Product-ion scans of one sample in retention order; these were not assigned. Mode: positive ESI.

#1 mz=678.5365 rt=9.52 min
115.1107 (14), 173.1535 (20), 174.1597 (15), 175.1353 (20), 207.7692 (14), 233.1719 (19), 241.1855 (19), 283.2596 (17), 289.2379 (17), 291.2147 (18), 318.2471 (14), 337.1032 (70), 365.1362 (100), 366.1346 (23), 545.3772 (17), 552.3265 (23), 663.4534 (23), 664.4494 (17), 670.8630 (15), 675.5124 (23), 676.5162 (18), 676.5856 (49)

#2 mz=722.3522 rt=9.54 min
115.1108 (89), 231.2050 (60), 235.1595 (53), 255.2323 (51), 307.2587 (78), 310.2924 (56), 400.1683 (73), 429.7885 (67), 473.1257 (60), 564.3905 (51), 696.8156 (62), 714.1465 (56), 718.4778 (51), 718.5439 (60), 719.0322 (60), 719.5347 (96), 720.0439 (82), 720.4349 (51), 720.4723 (60), 720.5107 (82), 720.5675 (100), 720.6484 (84)

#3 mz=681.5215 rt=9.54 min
115.1110 (13), 117.0902 (15), 173.1530 (41), 175.1325 (16), 231.1933 (30), 233.1712 (20), 269.7260 (19), 290.2420 (12), 327.7636 (17), 337.1024 (24), 356.7804 (10), 357.2798 (17), 365.1348 (54), 366.1409 (17), 385.8042 (17), 495.2662 (12), 663.4495 (23), 664.4500 (15), 678.5109 (100), 679.0053 (58), 679.5083 (25), 680.0172 (19)

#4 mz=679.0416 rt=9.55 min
115.1112 (29), 117.0915 (16), 173.1531 (27), 175.1315 (29), 177.0894 (13), 178.0962 (10), 231.1937 (18), 233.1738 (30), 265.2545 (10), 283.1450 (11), 283.2626 (13), 291.2119 (10), 337.1031 (32), 337.3106 (10), 338.1056 (14), 365.1361 (100), 366.1393 (10), 663.4534 (18), 664.4526 (19), 676.5671 (16), 677.4697 (12), 677.5414 (10)

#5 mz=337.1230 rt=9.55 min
139.1106 (58), 335.1892 (100)

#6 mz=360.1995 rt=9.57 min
105.0325 (31), 105.1364 (8), 106.0369 (5), 158.9737 (7), 163.0749 (100), 164.0779 (18), 165.0761 (7), 283.1117 (7), 334.2622 (8), 358.3630 (6)

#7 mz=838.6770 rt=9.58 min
115.0757 (52), 115.1128 (42), 117.0910 (57), 141.1181 (32), 173.1542 (86), 175.1292 (77), 231.1978 (26), 233.1749 (29), 291.1667 (28), 299.1111 (28), 376.0430 (35), 383.2793 (28), 473.1284 (39), 498.3986 (29), 550.3984 (28), 699.5080 (34), 732.5080 (26), 790.4770 (29), 834.5692 (26), 835.5440 (91), 836.0547 (35), 836.5516 (100)

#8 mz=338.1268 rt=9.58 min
153.0855 (83), 162.9080 (100), 179.1805 (87), 301.2088 (87), 335.9509 (87)

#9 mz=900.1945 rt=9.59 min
115.0745 (7), 115.1108 (10), 117.0919 (12), 173.1541 (13), 175.1335 (10), 231.1948 (7), 233.1779 (6), 283.2614 (8), 291.2126 (7), 387.2365 (7), 389.2500 (12), 531.4229 (9), 621.4150 (8), 737.5096 (6), 795.5318 (7), 896.6794 (40), 897.0319 (6), 897.1748 (41), 897.6699 (100), 898.1715 (57), 898.4675 (6), 898.6699 (27)

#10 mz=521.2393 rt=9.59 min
98.0693 (35), 98.9841 (86), 105.0346 (32), 109.0952 (30), 132.9936 (28), 141.1606 (29), 177.0907 (26), 178.0845 (30), 210.1288 (30), 239.1327 (28), 247.8791 (29), 252.0439 (28), 299.3451 (33), 337.1438 (28), 379.2940 (100), 383.2657 (29), 384.7405 (28), 455.3116 (28), 477.3134 (41), 507.4258 (29), 519.4499 (30)

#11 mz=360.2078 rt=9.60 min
105.0345 (45), 107.9685 (4), 163.0759 (100), 164.0827 (12), 165.0771 (5), 229.9721 (6), 358.2240 (6), 358.2766 (7)

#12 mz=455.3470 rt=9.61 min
159.0211 (10), 175.0152 (100), 175.0687 (10), 176.0165 (8), 187.0358 (9), 193.0293 (18), 274.0464 (9), 302.9331 (9), 315.1695 (6), 328.9187 (9), 348.8374 (9), 368.8566 (10), 413.1831 (14), 414.1880 (12), 453.3388 (6)

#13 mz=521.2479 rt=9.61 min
98.9837 (100), 124.0447 (25), 141.1658 (27), 178.0964 (23), 190.8963 (38), 197.9776 (23), 209.1385 (25), 230.1409 (28), 233.1001 (25), 235.1535 (30), 266.9314 (31), 270.3203 (25), 283.1586 (28), 293.1786 (26), 299.1387 (26), 321.1774 (27), 359.1765 (27), 370.7912 (26), 384.2546 (25), 477.3139 (81), 478.3113 (25), 488.7873 (28)

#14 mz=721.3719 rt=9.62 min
105.0324 (54), 115.1113 (70), 117.0916 (50), 173.1551 (81), 174.1521 (36), 177.0905 (73), 231.1931 (80), 232.1862 (34), 233.1747 (34), 269.7183 (47), 289.2443 (100), 299.7408 (39), 307.2596 (46), 329.2830 (36), 377.2006 (49), 394.7687 (36), 473.1307 (74), 482.8802 (36), 598.4432 (43), 714.5322 (40), 717.5062 (34), 718.0252 (34)

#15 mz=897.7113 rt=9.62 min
115.0739 (39), 117.0908 (100), 158.1247 (46), 173.1572 (31), 175.1332 (58), 215.1648 (33), 231.1944 (35), 233.1741 (95), 283.3156 (28), 291.2209 (30), 293.2226 (32), 311.2950 (33), 313.2116 (38), 349.2631 (42), 425.3102 (31), 447.2935 (29), 545.3676 (32), 563.3726 (46), 621.4217 (35), 679.4574 (36), 737.5002 (61), 853.5843 (55)

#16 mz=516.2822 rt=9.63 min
98.9841 (6), 105.0333 (18), 123.0443 (7), 175.0146 (14), 177.0910 (100), 178.0972 (14), 179.0941 (4), 185.8927 (4), 195.1024 (4), 210.9103 (4), 256.1270 (5), 315.1699 (4), 321.1120 (4), 345.9098 (4), 377.1941 (14), 379.3018 (8), 380.2142 (4), 386.7628 (4), 477.3135 (7), 513.3962 (5), 514.3832 (8), 514.5185 (5)

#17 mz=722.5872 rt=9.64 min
115.0776 (26), 115.1122 (39), 117.0909 (86), 173.1526 (51), 177.0891 (49), 231.1920 (41), 233.1731 (26), 283.2635 (27), 290.2750 (28), 298.7416 (45), 337.1041 (30), 385.8016 (25), 399.1779 (29), 400.1866 (35), 473.1395 (30), 495.2064 (38), 599.2748 (28), 714.0375 (100), 714.5411 (28), 716.1932 (25), 720.5470 (39), 720.6780 (40)

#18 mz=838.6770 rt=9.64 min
101.0964 (46), 115.1117 (100), 117.0921 (80), 159.1373 (24), 173.1169 (20), 173.1546 (95), 175.1305 (25), 189.1513 (24), 231.1935 (50), 232.2006 (42), 233.1743 (22), 255.1551 (31), 307.2599 (23), 559.9310 (26), 598.4477 (24), 675.4588 (25), 737.4950 (27), 759.9716 (20), 830.1196 (34), 835.5560 (31), 836.0533 (21), 836.5593 (32)

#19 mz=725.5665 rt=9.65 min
115.1104 (11), 116.1112 (6), 117.0915 (8), 173.1544 (10), 175.1283 (10), 233.1745 (10), 337.1029 (14), 365.1366 (4), 369.2644 (4), 383.1040 (4), 556.6990 (4), 603.4006 (5), 714.0367 (7), 714.5471 (4), 714.5903 (5), 721.3189 (6), 722.3205 (33), 722.5517 (100), 723.0549 (68), 723.3319 (11), 723.5562 (42), 724.0535 (17)

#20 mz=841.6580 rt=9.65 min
115.0752 (4), 115.1125 (17), 117.0904 (14), 173.1534 (16), 174.1594 (9), 175.1310 (9), 185.1264 (4), 231.1967 (9), 233.1757 (6), 255.1548 (3), 291.2107 (5), 298.7466 (3), 365.1370 (3), 387.2635 (4), 837.6166 (5), 838.6368 (49), 838.8130 (4), 838.9543 (3), 839.1359 (100), 839.4765 (4), 839.6382 (38), 840.1344 (14)

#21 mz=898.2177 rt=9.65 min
115.1132 (30), 117.0927 (36), 157.1224 (18), 173.1533 (28), 175.1328 (20), 231.1954 (26), 233.1761 (27), 234.1788 (16), 255.2364 (19), 291.2159 (24), 313.2129 (21), 331.2130 (16), 367.2849 (20), 447.2997 (18), 505.3408 (20), 563.3859 (19), 621.4149 (20), 680.4724 (20), 795.5344 (17), 796.5472 (17), 853.5767 (20), 896.6725 (100)

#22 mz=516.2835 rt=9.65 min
75.0077 (6), 96.9326 (5), 98.9823 (10), 105.0343 (23), 120.0822 (5), 175.0179 (8), 177.0911 (100), 178.0968 (29), 179.0953 (5), 193.0239 (6), 239.1434 (11), 321.1682 (5), 347.2312 (5), 363.2988 (5), 377.1965 (31), 378.1962 (9), 379.2109 (8), 385.2395 (5), 465.3652 (5), 477.3106 (14), 478.3129 (10), 514.5276 (5)

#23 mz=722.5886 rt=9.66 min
115.0739 (18), 115.1116 (58), 117.0921 (73), 173.1528 (100), 174.1617 (17), 175.1323 (48), 177.0911 (32), 231.1966 (38), 233.1761 (25), 283.2635 (35), 291.2166 (18), 345.1268 (35), 356.7820 (22), 399.1720 (22), 473.1296 (18), 714.0438 (23), 714.5388 (54), 715.0385 (25), 715.5352 (19), 719.5186 (29), 719.6282 (24), 720.6306 (21)

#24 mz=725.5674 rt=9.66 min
115.1116 (13), 117.0925 (10), 173.1541 (11), 175.1313 (5), 177.0896 (3), 231.1947 (6), 233.1731 (3), 291.2132 (3), 337.1155 (3), 348.2845 (3), 407.3019 (3), 714.0419 (9), 714.5397 (8), 715.0400 (4), 715.5417 (3), 721.3257 (6), 722.3249 (26), 722.5529 (100), 723.0543 (87), 723.3251 (6), 723.5561 (50), 724.0546 (19)

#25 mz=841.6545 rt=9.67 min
115.0743 (4), 115.1109 (15), 117.0904 (7), 173.1530 (19), 174.1550 (4), 175.1352 (10), 231.1949 (12), 233.1731 (8), 269.7107 (5), 273.2046 (4), 289.2381 (6), 291.2193 (5), 341.2693 (4), 445.3100 (4), 626.9700 (4), 737.5088 (4), 838.1108 (5), 838.6344 (87), 838.7378 (4), 839.1386 (100), 839.6382 (60), 840.1404 (33)

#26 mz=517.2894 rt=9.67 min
98.9819 (9), 105.0335 (34), 106.0370 (4), 175.0167 (6), 177.0916 (100), 178.0928 (17), 179.1045 (4), 208.9201 (6), 239.1380 (9), 240.1392 (5), 260.9432 (5), 287.2213 (6), 337.8471 (5), 352.1279 (5), 377.1965 (19), 377.2393 (5), 378.1918 (5), 379.2016 (5), 379.3007 (8), 447.2659 (5), 477.3075 (14), 478.3149 (12)

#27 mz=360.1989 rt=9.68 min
105.0331 (34), 106.0355 (5), 107.0429 (5), 107.9643 (5), 163.0760 (100), 164.0807 (12), 165.0773 (6), 296.1786 (5)

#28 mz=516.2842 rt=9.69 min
98.9861 (6), 105.0351 (24), 106.0353 (9), 107.9747 (5), 123.0416 (5), 175.0147 (10), 176.9309 (6), 177.0916 (100), 178.0947 (17), 179.0969 (8), 181.0564 (5), 189.0943 (5), 199.1684 (5), 282.9011 (6), 303.1927 (6), 344.2261 (5), 361.2368 (5), 377.1953 (24), 378.2001 (8), 477.3081 (16), 511.9123 (6), 513.3578 (6)

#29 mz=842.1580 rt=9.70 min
101.0948 (5), 115.0774 (4), 115.1110 (15), 117.0899 (11), 159.1380 (5), 173.1524 (27), 174.1541 (4), 175.1328 (4), 214.1550 (5), 231.1941 (7), 232.1923 (4), 233.1745 (7), 291.2158 (3), 341.2676 (4), 347.2792 (4), 830.6180 (5), 831.1350 (5), 838.6328 (70), 839.1415 (100), 839.6375 (75), 840.1401 (30), 840.6431 (18)

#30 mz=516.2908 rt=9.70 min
98.9857 (4), 103.0250 (4), 105.0330 (25), 106.0342 (7), 107.9664 (5), 118.0236 (6), 126.9064 (5), 141.1630 (7), 175.0146 (9), 177.0912 (100), 178.0948 (15), 211.1213 (4), 223.1443 (4), 227.9564 (5), 276.9900 (5), 280.8816 (4), 284.8138 (4), 377.2000 (14), 389.3010 (5), 477.3073 (14), 510.8906 (5), 514.5461 (5)

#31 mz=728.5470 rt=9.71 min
101.0980 (2), 115.1120 (3), 117.0897 (2), 173.1529 (6), 243.1745 (3), 272.1959 (3), 337.1019 (2), 369.2615 (3), 429.2834 (3), 487.3206 (2), 543.3965 (3), 716.5155 (2), 717.0218 (5), 717.5161 (2), 718.0186 (2), 724.5654 (2), 725.0311 (95), 725.5330 (100), 725.8203 (2), 726.0356 (64), 726.5324 (24), 727.0320 (9)

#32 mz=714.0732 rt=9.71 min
115.1104 (54), 116.1198 (22), 173.1540 (90), 174.1575 (27), 175.1318 (26), 177.0897 (95), 231.1946 (57), 233.1767 (34), 269.7219 (40), 272.2037 (22), 289.2376 (28), 298.7394 (43), 299.2369 (22), 327.7590 (28), 347.2751 (24), 371.2376 (24), 377.1982 (100), 378.1964 (36), 705.5339 (34), 711.0104 (34), 711.5084 (24), 712.4885 (41)

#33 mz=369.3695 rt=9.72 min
107.9643 (100), 109.1014 (50), 110.1089 (47), 127.0363 (55), 137.1293 (47), 141.1110 (58), 147.1173 (40), 161.1342 (40), 172.1088 (53), 179.1726 (92), 182.1172 (62), 190.1620 (53), 215.1949 (58), 219.2108 (53), 221.2229 (50), 259.2437 (50), 273.2537 (50), 287.2737 (40), 299.2709 (43), 302.0548 (47), 324.3250 (47), 367.1485 (53)

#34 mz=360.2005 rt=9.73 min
105.0336 (24), 106.0360 (7), 107.9649 (9), 163.0754 (100), 164.0782 (17), 192.9425 (3), 226.9579 (4), 323.1891 (4), 345.3409 (5)

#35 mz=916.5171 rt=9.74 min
105.0335 (47), 177.0905 (100), 237.9645 (16), 250.9063 (20), 270.2156 (20), 321.9272 (22), 340.9307 (18), 341.9385 (17), 362.9265 (22), 377.2014 (45), 433.9395 (34), 453.9571 (19), 545.2282 (20), 563.9703 (28), 565.9630 (22), 577.3034 (26), 585.4651 (16), 677.5948 (20), 677.9818 (48), 789.9814 (31), 838.6267 (20), 899.4442 (19)

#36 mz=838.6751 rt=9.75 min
115.1114 (59), 117.0917 (39), 173.1528 (100), 174.1548 (18), 175.1317 (19), 227.1992 (13), 231.1940 (46), 232.1917 (15), 233.1730 (21), 289.2382 (20), 309.2776 (13), 347.2773 (13), 427.2985 (13), 727.5188 (18), 830.1163 (15), 830.6353 (15), 831.1226 (18), 831.6368 (15), 834.4492 (13), 835.5602 (33), 836.0355 (13), 836.5684 (22)

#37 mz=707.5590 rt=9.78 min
115.0766 (14), 115.1121 (25), 141.1180 (9), 173.1195 (9), 173.1542 (18), 174.1648 (8), 227.1954 (9), 231.1942 (32), 233.1700 (8), 299.2381 (8), 311.2946 (10), 347.8834 (9), 365.1335 (100), 366.1390 (23), 367.1451 (9), 563.3987 (9), 643.7721 (10), 700.7673 (11), 703.5249 (9), 704.5134 (11), 704.8071 (9), 705.5177 (22)

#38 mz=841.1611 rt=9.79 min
115.0753 (2), 115.1114 (7), 117.0905 (6), 118.0949 (2), 173.1534 (14), 174.1535 (2), 175.1323 (3), 185.1319 (2), 231.1954 (5), 233.1756 (3), 311.2183 (2), 313.1999 (2), 830.6381 (2), 831.1314 (3), 837.7437 (2), 838.3446 (2), 838.5150 (2), 838.6356 (100), 838.9285 (2), 839.1387 (92), 839.5329 (2), 839.6392 (49)

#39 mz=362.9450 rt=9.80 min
105.0324 (67), 107.9681 (17), 163.0757 (100), 164.0825 (39), 165.0794 (17), 184.8804 (19), 185.8901 (20), 192.9411 (37), 226.9513 (61), 240.8707 (20), 277.9112 (14), 294.9368 (18), 307.2007 (21), 343.1507 (30), 344.1575 (16), 345.1524 (21), 347.2869 (34), 348.2898 (16), 361.2345 (35)

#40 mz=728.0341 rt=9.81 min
115.1119 (4), 173.1545 (9), 174.1577 (2), 214.1530 (3), 231.1973 (1), 233.1741 (2), 365.1351 (2), 371.2412 (2), 427.3161 (2), 621.4180 (3), 716.5270 (2), 717.5150 (2), 724.0547 (4), 724.5583 (5), 725.0305 (97), 725.4285 (2), 725.5333 (100), 725.7038 (2), 726.0327 (37), 726.2369 (2), 726.4245 (2)

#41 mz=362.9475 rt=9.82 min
105.0330 (15), 108.0325 (11), 149.0221 (21), 158.9618 (15), 163.0734 (100), 164.0806 (30), 165.0798 (11), 218.1231 (12), 226.9562 (18), 244.8366 (11), 360.3620 (12)

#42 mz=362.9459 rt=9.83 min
105.0321 (77), 106.0332 (33), 142.0786 (33), 158.9658 (100), 163.0770 (91), 164.0799 (47), 243.1006 (53), 312.8508 (35), 334.8999 (33)

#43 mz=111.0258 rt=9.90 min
92.0036 (33), 97.9492 (27), 98.0122 (27), 98.9336 (36), 98.9581 (30), 99.0166 (30), 100.0124 (100), 100.9595 (30), 101.0109 (60), 109.0198 (34)

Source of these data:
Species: Homo sapiens
Acquired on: maXis
Study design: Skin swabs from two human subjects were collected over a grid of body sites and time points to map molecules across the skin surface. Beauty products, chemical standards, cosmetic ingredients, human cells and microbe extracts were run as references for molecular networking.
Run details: material: skin swab
Project: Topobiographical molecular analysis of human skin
